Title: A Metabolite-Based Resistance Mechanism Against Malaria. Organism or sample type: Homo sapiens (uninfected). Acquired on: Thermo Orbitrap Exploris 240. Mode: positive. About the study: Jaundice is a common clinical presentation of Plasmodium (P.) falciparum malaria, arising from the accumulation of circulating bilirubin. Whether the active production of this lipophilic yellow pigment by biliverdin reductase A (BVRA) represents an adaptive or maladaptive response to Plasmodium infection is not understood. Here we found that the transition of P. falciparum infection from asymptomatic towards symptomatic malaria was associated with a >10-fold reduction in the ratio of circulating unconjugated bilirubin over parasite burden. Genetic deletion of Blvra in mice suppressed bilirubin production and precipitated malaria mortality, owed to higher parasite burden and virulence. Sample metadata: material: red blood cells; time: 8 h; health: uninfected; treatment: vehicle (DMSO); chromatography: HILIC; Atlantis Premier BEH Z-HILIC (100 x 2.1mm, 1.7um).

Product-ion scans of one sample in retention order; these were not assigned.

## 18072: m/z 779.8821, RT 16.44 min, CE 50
picco 622.4240: 100

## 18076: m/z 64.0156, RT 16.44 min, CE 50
picco 42.2700: 100, picco 44.0646: 100, picco 49.8045: 93, picco 52.1219: 93, picco 53.1603: 89

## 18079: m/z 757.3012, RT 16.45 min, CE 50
picco 400.1642: 70, picco 463.2597: 61, picco 467.1804: 75, picco 484.2805: 82, picco 553.3093: 62, picco 627.9664: 55, picco 654.3530: 100, picco 655.3630: 70

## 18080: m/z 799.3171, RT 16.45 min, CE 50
picco 447.2345: 56, picco 553.3096: 60, picco 654.3623: 100

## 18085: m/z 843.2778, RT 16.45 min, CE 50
picco 413.9516: 50, picco 417.2146: 53, picco 614.3224: 52, picco 654.3620: 97, picco 767.4562: 100, picco 806.8961: 58

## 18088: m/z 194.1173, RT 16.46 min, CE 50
picco 58.0653: 23, picco 107.0491: 23, picco 135.0442: 100, picco 157.2066: 14, picco 194.1180: 41

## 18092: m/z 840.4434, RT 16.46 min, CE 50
picco 577.3026: 69, picco 654.3618: 100, picco 767.4426: 94

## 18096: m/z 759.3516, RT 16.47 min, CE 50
picco 488.9516: 70, picco 500.2667: 77, picco 654.3591: 100

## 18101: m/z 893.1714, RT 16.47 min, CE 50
picco 654.3684: 77, picco 683.3986: 81, picco 709.3614: 57, picco 767.4342: 85, picco 890.5352: 100

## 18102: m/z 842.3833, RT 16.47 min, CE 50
picco 461.3032: 71, picco 767.4387: 97, picco 838.5706: 100

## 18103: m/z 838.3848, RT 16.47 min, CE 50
picco 110.0714: 100, picco 120.0808: 38, picco 227.7539: 29, picco 471.2833: 32

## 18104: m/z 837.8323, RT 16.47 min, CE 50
picco 110.0713: 100, picco 129.1026: 40, picco 193.1988: 34, picco 262.0760: 39

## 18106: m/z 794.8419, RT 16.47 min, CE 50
picco 84.0809: 66, picco 86.0963: 63, picco 110.0717: 100, picco 174.3589: 54, picco 228.4355: 56

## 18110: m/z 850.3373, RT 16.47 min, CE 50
picco 588.6746: 100

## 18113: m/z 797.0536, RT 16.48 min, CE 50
picco 428.2432: 15, picco 445.2122: 18, picco 449.2466: 19, picco 466.2737: 22, picco 467.1903: 21, picco 476.2638: 20, picco 524.2466: 33, picco 536.2886: 18, picco 538.2319: 17, picco 553.3088: 36, picco 554.2938: 19, picco 555.3001: 16, picco 607.3409: 16, picco 608.1279: 14, picco 620.8513: 20, picco 621.3486: 22, picco 623.3542: 21, picco 636.8444: 18, picco 637.3295: 19, picco 654.3608: 65, picco 655.3629: 42, picco 706.4128: 20, picco 708.3434: 21, picco 728.8996: 18, picco 737.3956: 19, picco 749.4428: 28, picco 750.4232: 19, picco 759.9064: 19, picco 767.4346: 100, picco 768.4424: 44, picco 769.4412: 23, picco 772.4198: 27, picco 772.9272: 21, picco 792.4080: 18

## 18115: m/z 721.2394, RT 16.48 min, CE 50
picco 721.1982: 100, picco 1056.3011: 65, picco 1795.9554: 71, picco 1839.7715: 70, picco 3115.0547: 79

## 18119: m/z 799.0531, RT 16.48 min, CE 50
picco 448.3578: 44, picco 466.2778: 47, picco 509.4524: 49, picco 565.2477: 49, picco 654.3607: 100, picco 685.5460: 54, picco 767.4445: 72, picco 796.9594: 89, picco 797.2114: 93

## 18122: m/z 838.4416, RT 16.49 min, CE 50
picco 110.0713: 100, picco 120.0810: 58, picco 174.9436: 28, picco 459.5624: 32

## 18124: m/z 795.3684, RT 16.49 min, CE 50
picco 336.8816: 96, picco 606.4157: 92, picco 692.6989: 100, picco 758.4905: 95

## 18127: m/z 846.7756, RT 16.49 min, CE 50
picco 846.3862: 100, picco 1937.4377: 66, picco 4624.8354: 98

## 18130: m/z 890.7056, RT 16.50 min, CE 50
picco 400.1616: 26, picco 412.2163: 22, picco 441.1906: 21, picco 445.2112: 27, picco 466.2788: 24, picco 467.1862: 32, picco 497.2130: 26, picco 524.2434: 27, picco 538.2219: 21, picco 553.3101: 58, picco 554.2822: 22, picco 621.3515: 25, picco 637.3283: 25, picco 654.3555: 100, picco 655.3649: 41, picco 656.3684: 34, picco 749.4472: 27, picco 767.4431: 88, picco 768.4480: 36, picco 772.4231: 48, picco 772.9311: 21, picco 785.4311: 22, picco 795.4290: 26, picco 813.4194: 25, picco 820.4820: 31, picco 866.5031: 48, picco 880.4886: 20

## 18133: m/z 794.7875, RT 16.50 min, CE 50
picco 110.0713: 81, picco 114.5812: 66, picco 228.4220: 100, picco 483.5438: 71, picco 698.8863: 64

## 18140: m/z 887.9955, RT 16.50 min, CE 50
picco 110.0716: 100, picco 120.0810: 56, picco 129.1019: 38, picco 136.0758: 34, picco 691.0118: 26

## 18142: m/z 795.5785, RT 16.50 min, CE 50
picco 84.0808: 51, picco 110.0716: 100, picco 129.1013: 33, picco 464.2913: 39

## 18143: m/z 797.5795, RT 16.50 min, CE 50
picco 400.1637: 35, picco 428.2424: 28, picco 441.1978: 39, picco 467.1884: 36, picco 484.2830: 32, picco 553.3075: 43, picco 654.3570: 79, picco 655.3519: 30, picco 693.3851: 36, picco 749.4354: 39, picco 750.4244: 41, picco 753.6646: 34, picco 767.4409: 100, picco 768.4354: 32, picco 772.4244: 49, picco 772.9434: 38, picco 793.4207: 41

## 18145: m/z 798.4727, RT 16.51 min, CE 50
picco 500.1833: 79, picco 767.4417: 100

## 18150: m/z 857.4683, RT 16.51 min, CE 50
picco 913.7034: 100, picco 913.9030: 78, picco 1888.1898: 66, picco 3439.8950: 64, picco 4073.4072: 71, picco 5343.1196: 66

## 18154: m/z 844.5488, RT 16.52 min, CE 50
picco 905.4736: 94, picco 915.7963: 100, picco 970.0737: 95, picco 970.5656: 98, picco 1054.5957: 99, picco 1055.5699: 100

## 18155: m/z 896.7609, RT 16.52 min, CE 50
picco 891.7036: 100

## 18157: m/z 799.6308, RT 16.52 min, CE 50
picco 495.4459: 39, picco 536.3039: 40, picco 654.3591: 100, picco 767.4406: 82, picco 768.4422: 40, picco 795.9670: 53
